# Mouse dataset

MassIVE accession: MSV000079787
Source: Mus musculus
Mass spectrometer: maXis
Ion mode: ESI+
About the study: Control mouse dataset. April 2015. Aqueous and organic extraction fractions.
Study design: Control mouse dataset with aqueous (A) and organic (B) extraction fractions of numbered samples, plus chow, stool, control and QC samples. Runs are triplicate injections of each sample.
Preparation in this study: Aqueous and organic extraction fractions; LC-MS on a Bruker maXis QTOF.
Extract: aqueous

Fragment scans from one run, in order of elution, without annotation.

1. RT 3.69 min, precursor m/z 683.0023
129.1012/100  622.0233/71  133.0586/38  110.0707/36  244.1291/35  226.1209/26  136.0719/26  213.0867/24  534.2483/21  201.1165/20

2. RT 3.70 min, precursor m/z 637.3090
129.1008/100  213.0853/38  244.1278/33  185.0909/24  344.1259/21  226.1182/20  209.0907/19  234.1444/18  240.1330/18  415.1672/18

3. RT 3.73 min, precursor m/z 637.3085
129.1016/100  226.1172/42  213.0858/36  240.1328/26  247.0777/25  405.2025/25  244.1284/23  185.0871/22  216.1332/22  544.1961/22

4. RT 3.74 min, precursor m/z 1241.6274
1241.6257/100  129.1008/36  544.2066/28  226.1233/24  619.3054/24  1101.1185/22  1148.6008/21  597.3267/21  1237.3652/20  1238.1471/20

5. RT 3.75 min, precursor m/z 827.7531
129.1021/100  226.1176/30  213.0864/19  240.1335/17  244.1279/17  313.1864/14  344.1276/11  217.0816/11  183.1487/11  544.2081/10

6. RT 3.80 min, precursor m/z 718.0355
129.1013/100  718.0344/33  226.1183/32  244.1286/26  213.0878/20  344.1259/16  260.1967/15  415.1643/11  240.1327/11  216.1345/10

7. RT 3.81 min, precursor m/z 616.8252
129.1025/100  217.0796/69  616.8232/64  312.1176/58  330.1290/56  590.3559/43  346.1225/41  215.1008/33  560.2938/32  155.0784/29

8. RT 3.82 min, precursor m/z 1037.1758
316.1136/100  387.1485/46  288.1160/21  315.1259/16  369.1480/14  230.1133/14  227.0645/14  317.1169/14  486.2201/13  245.0759/12

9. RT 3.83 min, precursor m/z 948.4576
316.1129/100  387.1487/83  227.0657/36  245.0751/27  288.1165/21  301.1489/20  388.1520/14  129.1030/13  700.3328/11  948.4635/11

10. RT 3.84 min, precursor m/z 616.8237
129.1012/100  217.0804/77  312.1207/40  616.8300/37  590.3596/35  459.1679/34  171.0730/30  197.0909/28  215.1036/28  245.0775/27

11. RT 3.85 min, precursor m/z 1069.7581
316.1122/100  387.1479/68  227.0642/36  486.2174/35  388.1451/32  244.0921/24  317.1162/22  543.2680/21  261.1185/21  133.0615/18

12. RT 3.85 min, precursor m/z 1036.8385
316.1112/100  387.1479/63  227.0658/35  245.0763/29  201.0840/23  258.1039/23  288.1157/20  317.1147/18  329.1451/18  1036.8438/15
